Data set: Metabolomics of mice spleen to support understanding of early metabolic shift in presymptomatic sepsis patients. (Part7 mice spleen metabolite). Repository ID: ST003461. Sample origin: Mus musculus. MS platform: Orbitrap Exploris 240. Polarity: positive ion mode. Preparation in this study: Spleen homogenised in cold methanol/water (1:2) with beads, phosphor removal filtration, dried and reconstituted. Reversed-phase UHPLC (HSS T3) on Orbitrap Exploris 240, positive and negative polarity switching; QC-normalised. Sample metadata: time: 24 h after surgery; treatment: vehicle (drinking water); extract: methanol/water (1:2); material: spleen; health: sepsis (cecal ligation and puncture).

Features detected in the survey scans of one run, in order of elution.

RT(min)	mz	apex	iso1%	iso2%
8.29	425.270	4.7e5	-	-
8.29	298.082	4.6e5	-	-
8.29	788.480	4.2e5	-	-
8.29	832.506	3.9e5	-	-
8.29	432.885	3.7e5	-	-
8.29	288.253	3.4e5	-	-
8.30	268.227	6.7e5	-	-
8.30	700.427	4.9e5	-	-
8.30	656.400	4.4e5	-	-
8.32	325.201	5.8e5	-	-
8.32	689.427	4.5e5	79	-
8.33	645.401	1.5e6	64	-
8.33	667.414	1.0e6	68	-
8.33	185.154	4.4e5	-	-
8.33	167.143	3.7e5	-	-
8.34	557.348	3.2e6	57	-
8.34	579.361	2.8e6	61	-
8.34	601.374	2.6e6	62	-
8.34	623.388	1.9e6	66	-
8.34	209.190	7.9e5	-	-
8.34	191.179	7.3e5	-	-
8.34	249.183	7.1e5	-	-
8.34	337.271	3.6e5	-	-
8.35	535.335	3.1e6	58	-
8.35	310.201	6.8e5	-	-
8.35	135.117	3.6e5	-	-
8.35	315.157	3.4e5	-	-
8.37	491.309	3.0e6	53	-
8.37	469.296	2.9e6	49	-
8.37	327.078	2.3e6	19	-
8.37	294.206	1.0e6	-	-
8.37	221.117	4.7e5	-	-
8.37	920.558	4.5e5	-	-
8.38	447.283	2.1e6	49	-
8.38	788.480	1.5e6	43	-
8.38	425.270	1.3e6	48	-
8.38	832.505	1.1e6	47	-
8.38	876.531	7.0e5	49	-
8.38	272.258	3.5e5	-	-
8.39	700.427	2.2e6	38	-
8.39	656.401	1.9e6	36	9
8.39	744.453	1.8e6	50	11
8.39	612.374	1.6e6	33	-
8.39	231.159	1.5e6	14	-
8.39	175.096	7.6e5	-	-
8.39	403.256	6.9e5	48	-
8.39	101.023	4.7e5	-	-
8.39	436.269	4.2e5	-	-
8.39	211.169	4.1e5	-	-
8.39	119.034	3.9e5	-	-
8.39	269.173	3.6e5	-	-
8.40	568.348	1.2e6	35	-
8.40	524.322	8.8e5	32	-
8.40	480.296	6.6e5	25	-
8.41	309.206	1.8e6	19	-
8.42	345.275	3.1e6	22	-
8.42	367.257	4.6e5	-	-
8.43	297.204	5.7e5	-	-
8.43	86.060	3.0e5	-	-
8.44	239.164	1.8e6	15	-
8.44	183.102	4.6e5	-	-
8.44	256.191	3.9e5	-	-
8.44	330.228	3.2e5	-	-
8.45	310.201	7.4e5	-	-
8.45	205.159	4.4e5	-	-
8.45	368.301	4.1e5	-	-
8.48	301.249	6.4e5	-	-
8.49	324.274	2.9e6	17	-
8.49	291.195	1.1e6	26	-
8.49	331.188	8.5e5	19	-
8.49	165.055	4.0e5	-	-
8.49	253.143	3.2e5	-	-
8.49	197.081	2.9e5	-	-
8.50	343.296	3.3e6	21	-
8.50	365.278	7.5e5	-	-
8.51	240.232	3.8e5	-	-
8.51	186.185	3.0e5	-	-
8.52	280.248	7.6e5	-	-
8.52	263.222	4.7e5	-	-
8.53	299.162	3.3e6	18	-
8.53	161.096	2.9e6	12	-
8.53	277.180	2.7e6	18	-
8.53	354.285	2.0e6	21	-
8.53	203.107	1.7e6	14	-
8.53	221.117	1.2e6	13	-
8.53	238.144	6.2e5	-	-
8.53	320.243	3.9e5	-	-
8.53	294.206	3.9e5	-	-
8.55	230.211	3.9e5	-	-
8.62	235.169	1.1e6	15	-
8.62	256.300	7.9e5	17	-
8.64	189.073	1.3e6	-	-
8.67	171.102	3.0e6	9	-
8.67	267.157	6.9e5	-	-
8.67	129.055	6.1e5	-	-
8.67	189.112	5.8e5	-	-
8.67	101.060	3.2e5	-	-
8.69	337.235	4.8e5	-	-
8.69	297.242	4.6e5	-	-
8.69	332.279	4.5e5	-	-
8.69	315.253	3.5e5	-	-
8.71	382.295	5.0e5	-	-
8.71	279.232	4.6e5	-	-
8.72	315.264	7.6e5	18	-
8.75	219.174	3.9e5	-	-
8.76	212.201	5.0e5	-	-
8.76	163.075	3.6e5	-	-
8.76	279.204	3.2e5	-	-
8.77	161.096	5.0e5	-	-
8.77	98.984	3.6e5	-	-
8.77	211.109	3.0e5	-	-
8.77	177.127	3.0e5	-	-
8.78	353.266	3.0e5	-	-
8.80	444.362	1.1e6	-	-
8.80	474.354	3.9e5	-	-
8.81	93.630	3.3e6	-	-
8.81	429.340	1.8e6	-	-
8.81	467.239	1.6e6	27	-
8.81	540.269	1.4e6	46	-
8.81	841.653	1.2e6	-	-
8.81	376.293	1.1e6	-	-
8.81	213.149	8.5e5	-	-
8.81	863.588	8.1e5	58	-
8.81	879.549	8.0e5	-	-
8.81	457.358	5.9e5	-	-
8.81	93.628	5.8e5	-	-
8.81	824.626	4.8e5	-	-
8.81	412.335	4.8e5	-	-
8.81	413.320	4.6e5	-	-
8.81	513.244	4.5e5	-	-
8.81	503.290	4.3e5	-	-
8.81	94.180	4.1e5	-	-
8.81	868.657	3.8e5	-	-
8.83	202.078	2.2e6	10	-
8.83	315.301	1.7e6	20	-
8.83	451.276	1.0e6	31	-
8.83	581.232	6.4e5	-	-
8.83	316.321	5.8e5	29	-
8.83	203.086	4.7e5	-	-
8.83	613.169	3.8e5	-	-
8.84	783.553	1.6e6	41	-
8.84	349.259	6.6e5	-	-
8.84	267.172	4.8e5	-	-
8.84	445.365	3.8e5	-	-
8.85	149.023	3.3e6	-	-
8.85	257.211	1.3e6	13	-
8.85	366.285	8.0e5	-	-
8.86	310.310	1.2e6	22	-
8.86	387.214	6.1e5	-	-
8.86	380.300	4.9e5	-	-
8.86	344.186	3.9e5	-	-
8.86	310.201	3.4e5	-	-
8.87	335.125	1.3e6	25	-
8.87	265.216	5.1e5	-	-
8.87	248.258	4.6e5	-	-
8.87	351.099	3.1e5	-	-
8.88	163.039	1.7e6	11	-
8.88	195.102	5.8e5	-	-
8.88	223.097	3.5e5	-	-
8.89	266.209	1.3e6	18	-
8.89	269.248	5.2e5	-	-
8.89	332.292	3.5e5	-	-
8.92	361.222	1.9e6	19	-
8.92	383.204	8.9e5	-	-
8.94	129.055	6.8e5	-	-
8.94	203.128	4.0e5	-	-
8.94	281.173	4.0e5	-	-
8.94	299.079	3.1e5	-	-
8.95	389.112	2.7e6	30	18
8.95	297.082	2.3e6	-	-
8.95	222.183	1.4e6	12	-
8.95	223.064	1.1e6	-	-
8.95	167.055	6.3e5	-	-
8.95	371.101	5.8e5	33	-
8.95	298.082	4.9e5	-	-
8.95	299.062	3.0e5	-	-
8.98	181.050	4.9e5	-	-
8.98	317.115	4.4e5	-	-
8.99	233.211	4.8e5	-	-
9.00	217.143	3.1e5	-	-
9.01	185.117	2.1e6	10	-
9.01	129.055	3.9e5	-	-
9.01	277.237	2.9e5	-	-
9.02	399.235	6.8e5	16	-
9.02	359.243	3.4e5	-	-
9.04	271.227	1.5e6	17	-
9.04	285.242	7.7e5	-	-
9.06	297.204	2.6e6	17	-
9.06	415.247	3.0e5	-	-
9.07	191.085	2.0e6	16	-
9.07	233.190	9.8e5	18	-
9.07	275.222	7.6e5	-	-
9.07	275.258	6.7e5	-	-
9.08	292.285	6.1e5	-	-
9.08	392.281	5.4e5	-	-
9.08	355.215	3.2e5	-	-
9.09	380.301	2.5e6	23	-
9.09	719.492	1.0e6	40	-
9.09	397.237	6.4e5	22	-
9.09	357.245	4.7e5	-	-
